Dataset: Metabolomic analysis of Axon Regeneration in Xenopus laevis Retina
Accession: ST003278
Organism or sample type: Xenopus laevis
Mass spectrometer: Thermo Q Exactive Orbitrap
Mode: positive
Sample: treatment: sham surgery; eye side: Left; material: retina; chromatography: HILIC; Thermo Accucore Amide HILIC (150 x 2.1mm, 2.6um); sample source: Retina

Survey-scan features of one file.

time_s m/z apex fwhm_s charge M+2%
138 118.1226 2.0e5 7 - -
138 342.1007 2.0e5 5 - -
138 330.3142 1.9e5 4 - -
138 336.2360 1.9e5 7 - -
138 537.3378 1.9e5 7 1 -
138 481.2603 1.9e5 7 - -
138 338.2595 1.9e5 4 - -
138 123.0552 1.8e5 5 - -
138 81.0451 1.8e5 6 - -
138 121.0161 1.8e5 4 - -
138 285.2890 1.8e5 4 - -
138 374.3403 1.8e5 7 1 -
138 400.3044 1.8e5 4 - -
138 195.1486 1.7e5 4 - -
138 460.2675 1.7e5 3 - -
138 299.3047 1.7e5 4 - -
138 387.0858 1.6e5 4 - -
138 434.2654 1.6e5 4 - -
138 312.3613 1.6e5 4 - -
138 302.2832 1.6e5 4 - -
138 752.5129 1.6e5 7 - -
138 375.1952 1.6e5 4 - -
138 258.2783 1.6e5 4 - -
138 581.3638 1.5e5 6 1 -
138 786.4737 1.5e5 7 - -
138 116.1070 1.5e5 4 - -
138 285.3270 1.5e5 7 - -
138 200.2003 1.5e5 6 - -
138 270.3145 1.5e5 7 - -
138 313.1974 1.5e5 4 - -
138 541.2601 1.5e5 3 - -
138 495.0888 1.5e5 4 - -
138 173.0779 1.5e5 4 - -
138 405.2596 1.5e5 4 - -
138 160.1328 1.4e5 3 - -
138 119.1178 1.4e5 4 - -
138 268.2108 1.4e5 7 - -
138 271.2735 1.4e5 7 - -
138 465.2597 1.4e5 4 - -
138 228.2314 1.4e5 4 - -
138 625.3897 1.4e5 5 - -
138 155.1441 1.4e5 5 - -
138 342.3356 1.3e5 4 - -
138 439.2204 1.3e5 3 - -
138 239.1481 1.3e5 7 - -
138 363.2498 1.3e5 4 - -
138 130.1588 1.3e5 7 - -
138 429.3713 1.3e5 7 - -
138 763.3772 1.3e5 3 - -
138 91.0544 1.3e5 7 - -
138 272.2937 1.2e5 3 - -
138 244.1900 1.2e5 4 - -
138 252.1432 1.2e5 4 - -
138 251.1845 1.2e5 4 - -
138 599.3878 1.2e5 4 - -
138 615.3246 1.2e5 7 - -
143 146.1171 9.8e5 4 - -
143 282.3146 6.6e5 4 1 -
143 88.1124 6.3e5 4 - -
143 217.1040 5.4e5 4 - -
143 205.0788 5.0e5 4 1 -
143 261.1299 5.0e5 4 1 -
143 299.3127 4.6e5 4 - -
143 273.1662 3.1e5 4 - -
143 321.1298 2.2e5 4 1 -
143 277.1039 2.2e5 4 - -
143 180.0584 2.2e5 4 - -
143 212.1486 2.1e5 4 - -
143 198.0971 2.1e5 4 - -
143 365.1559 2.0e5 4 - -
143 359.2213 1.9e5 4 - -
143 270.2782 1.9e5 4 - -
143 409.1819 1.8e5 4 1 -
143 296.2937 1.7e5 4 1 -
143 208.1173 1.7e5 4 - -
143 132.1016 1.6e5 4 - -
143 133.0757 1.6e5 4 - -
143 374.3404 1.5e5 4 1 -
143 631.2988 1.5e5 4 - -
143 553.3116 1.5e5 4 1 -
143 312.2885 1.5e5 4 - -
143 641.3636 1.4e5 4 - -
143 449.2857 1.4e5 4 - -
143 587.2728 1.4e5 4 - -
143 597.3377 1.3e5 4 - -
143 195.1221 1.3e5 4 - -
143 331.2078 1.3e5 4 - -
143 153.1382 1.2e5 4 - -
143 453.2081 1.2e5 4 - -
143 342.1006 1.2e5 3 - -
147 79.9901 7.7e5 4 - -
147 81.0451 2.6e5 6 - -
153 368.4239 1.3e6 4 - -
153 476.3050 1.3e6 4 1 -
153 132.1016 1.3e6 4 - -
153 610.3696 1.2e6 4 1 26
153 349.1821 1.2e6 4 1 -
153 365.1560 1.1e6 4 - -
153 139.1226 1.1e6 4 - -
153 566.3436 1.1e6 4 1 -
